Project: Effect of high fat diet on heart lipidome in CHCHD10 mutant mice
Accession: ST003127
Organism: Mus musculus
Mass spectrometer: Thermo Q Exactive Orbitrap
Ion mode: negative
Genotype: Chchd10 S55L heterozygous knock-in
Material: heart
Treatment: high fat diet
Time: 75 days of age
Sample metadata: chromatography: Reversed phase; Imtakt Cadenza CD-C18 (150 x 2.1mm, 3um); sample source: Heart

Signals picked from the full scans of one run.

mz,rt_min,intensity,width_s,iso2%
826.561,16.60,1.8e8,10,14
766.538,16.60,1.7e6,10,16
816.532,16.60,1.4e6,10,52
848.543,16.60,1.1e6,9,-
879.596,16.60,9.9e5,10,-
955.545,16.66,6.6e5,14,-
773.581,16.68,5.7e6,13,12
885.550,16.72,4.5e8,13,16
852.576,16.72,4.2e7,13,14
953.537,16.72,3.2e6,15,-
221.390,16.72,1.2e6,13,-
1544.070,16.72,1.1e6,10,-
920.567,16.74,6.9e5,15,-
762.508,16.79,1.2e8,11,13
911.565,16.79,7.0e6,11,17
1526.021,16.79,1.6e6,8,54
830.497,16.79,1.6e6,10,-
1570.084,16.79,9.6e5,10,48
874.559,16.83,6.6e5,10,-
1552.036,16.85,1.5e6,8,56
856.511,16.87,1.7e6,9,14
746.513,16.87,1.7e6,10,-
788.524,16.89,1.0e8,10,14
1578.053,16.89,1.0e6,8,59
1520.069,16.91,1.0e6,8,72
876.575,16.91,9.6e5,13,-
585.329,16.91,6.3e5,9,-
1546.085,16.93,3.0e6,8,63
834.565,16.95,2.4e7,11,15
1592.126,16.95,8.5e5,9,-
820.553,16.95,8.1e5,21,-
802.561,16.97,2.0e8,11,14
1560.122,16.97,4.3e6,10,60
792.533,16.97,1.8e6,14,45
870.548,16.99,2.9e6,14,15
819.551,17.00,1.5e6,20,-
861.550,17.02,5.8e7,11,15
810.529,17.02,3.3e7,14,14
1586.137,17.02,2.6e6,10,54
742.540,17.02,1.8e6,14,-
1505.079,17.02,1.6e6,9,40
721.503,17.02,1.3e6,10,14
802.639,17.02,1.3e6,11,-
806.572,17.02,1.1e6,11,-
1568.090,17.02,9.9e5,9,-
802.499,17.02,7.8e5,10,-
747.518,17.04,6.9e7,11,12
768.553,17.04,9.0e5,11,25
1531.093,17.06,8.7e5,11,-
818.548,17.06,8.4e5,11,-
828.576,17.08,9.0e7,13,14
865.581,17.08,1.1e6,11,-
815.506,17.08,6.6e5,14,-
860.581,17.10,2.9e6,11,-
897.567,17.10,9.3e5,15,-
836.543,17.12,6.3e6,15,18
896.564,17.16,2.0e6,15,-
814.540,17.16,1.9e6,12,18
824.545,17.16,1.4e6,15,-
845.567,17.16,1.1e6,13,14
797.534,17.22,2.5e6,9,15
749.581,17.23,3.7e6,10,14
878.592,17.27,2.6e6,22,19
806.496,17.27,1.6e6,10,23
904.570,17.27,6.7e5,13,20
738.509,17.29,5.5e7,10,12
836.581,17.29,1.5e7,12,15
854.589,17.31,8.6e6,20,14
818.534,17.31,1.6e6,13,-
786.529,17.33,1.4e7,12,-
862.597,17.35,3.0e6,12,15
920.564,17.35,7.2e5,12,-
852.576,17.37,3.1e7,12,-
1504.038,17.37,8.2e5,9,49
764.524,17.39,9.5e7,11,13
1530.053,17.39,1.2e6,8,41
1572.100,17.39,7.5e5,10,68
1548.098,17.39,7.2e5,15,49
832.512,17.41,2.1e6,13,-
797.605,17.43,1.4e7,12,12
911.566,17.43,4.2e6,12,16
796.598,17.45,9.5e5,12,-
761.582,17.46,2.3e6,12,13
887.566,17.48,7.3e7,12,16
790.537,17.48,4.4e6,16,16
810.565,17.50,2.1e7,10,14
1223.763,17.50,1.7e6,10,33
955.553,17.50,1.3e6,10,18
776.550,17.56,6.3e5,8,-
1207.768,17.58,8.2e6,10,27
840.576,17.58,4.3e6,10,14
899.565,17.60,1.4e6,9,20
782.496,17.60,1.0e6,8,-
714.508,17.62,3.9e7,10,11
814.501,17.66,4.2e6,14,13
1462.028,17.66,2.4e6,8,42
746.514,17.68,2.5e8,11,13
1494.033,17.68,8.3e6,8,50
776.522,17.71,5.1e6,11,18
580.495,17.71,3.0e6,10,9
1488.043,17.71,3.0e6,9,45
597.485,17.71,1.5e6,10,9
809.510,17.71,1.1e6,14,-
740.525,17.73,4.7e7,11,12
836.545,17.73,1.9e7,13,15
1520.048,17.75,5.0e6,9,46
808.511,17.75,8.7e5,13,-
812.545,17.77,8.2e6,11,13
918.587,17.77,3.7e6,9,18
1514.056,17.77,1.2e6,8,37
1233.783,17.77,1.1e6,10,34
772.529,17.79,1.3e8,11,13
1546.063,17.79,2.2e6,7,46
812.582,17.81,6.8e6,10,13
840.516,17.81,2.5e6,9,15
786.565,17.83,4.4e6,9,-
838.597,17.87,7.2e6,9,13
816.577,17.87,7.1e6,10,-
761.534,17.87,2.3e6,9,11
1580.104,17.87,7.2e5,10,-
854.592,17.89,1.6e7,11,15
904.608,17.89,7.0e5,11,-
913.581,17.91,1.1e7,13,18
878.592,17.94,2.9e8,11,17
946.579,17.94,4.2e6,16,19
868.564,17.94,2.6e6,11,38
818.571,17.94,2.5e6,11,17
895.583,17.94,2.4e6,23,17
219.651,17.94,7.3e5,11,-
764.524,17.96,2.3e7,13,-
887.565,17.96,1.5e7,11,-
799.549,17.96,9.3e5,13,-
890.573,17.96,6.2e5,11,-
1582.116,17.98,7.4e5,16,40
798.544,18.00,6.7e5,13,-
1598.115,18.00,6.5e5,11,-
922.581,18.02,2.4e6,13,22
1543.145,18.02,9.0e5,8,57
709.552,18.06,2.1e7,10,11
775.548,18.06,2.9e6,11,19
708.546,18.06,1.5e6,10,-
790.539,18.08,2.1e7,10,14
766.536,18.12,3.8e6,21,14
836.582,18.12,3.6e6,10,-
788.581,18.12,1.8e6,10,9
1556.106,18.12,1.1e6,8,-
752.523,18.15,4.6e6,9,13
790.501,18.15,2.2e6,9,12
1446.033,18.15,1.2e6,7,45
814.596,18.15,8.3e5,10,-
722.513,18.17,8.4e7,10,12
838.560,18.19,1.5e7,9,15
894.587,18.19,2.7e6,9,-
1456.075,18.19,1.5e6,7,49
760.529,18.19,1.1e6,10,-
1472.048,18.19,1.1e6,8,45
846.548,18.21,1.5e6,9,11
1512.119,18.21,7.8e5,8,46
778.561,18.23,7.4e7,10,12
748.529,18.23,6.6e7,10,13
795.550,18.23,1.1e6,11,33
816.518,18.23,1.0e6,9,15
718.539,18.23,8.5e5,11,13
768.532,18.23,7.4e5,7,43
592.529,18.25,4.9e6,8,8
1482.089,18.25,2.5e6,8,39
1508.106,18.25,2.2e6,7,42
1538.135,18.25,2.1e6,8,51
863.565,18.27,5.7e6,10,17
565.510,18.27,2.8e6,9,28
872.562,18.27,2.4e6,8,19
821.566,18.27,1.5e6,9,13
1253.053,18.27,9.6e5,8,36
843.589,18.27,7.2e5,8,-
804.639,18.27,7.1e5,7,-
1564.152,18.29,3.2e6,8,51
794.545,18.29,1.5e6,10,-
1279.068,18.29,1.3e6,9,46
1535.181,18.29,1.3e6,8,50
1221.783,18.29,6.4e5,9,-
804.576,18.31,1.8e8,11,13
775.598,18.31,4.4e7,10,13
774.545,18.31,7.2e6,11,-
744.553,18.31,2.0e6,9,12
643.526,18.31,1.7e6,14,-
1588.147,18.31,1.0e6,10,85
1558.122,18.31,1.0e6,9,48
715.572,18.31,8.6e5,11,20
575.538,18.33,6.3e7,10,7
574.532,18.33,3.9e6,9,-
529.533,18.33,1.9e6,9,5
1585.194,18.35,1.8e6,8,53
553.495,18.35,6.3e5,10,-
854.592,18.38,4.3e8,10,16
922.580,18.38,3.8e6,11,19
794.572,18.38,3.2e6,7,17
844.563,18.38,2.9e6,11,44
871.583,18.38,2.3e6,13,-
213.651,18.38,1.1e6,9,-
568.494,18.38,7.6e5,8,-
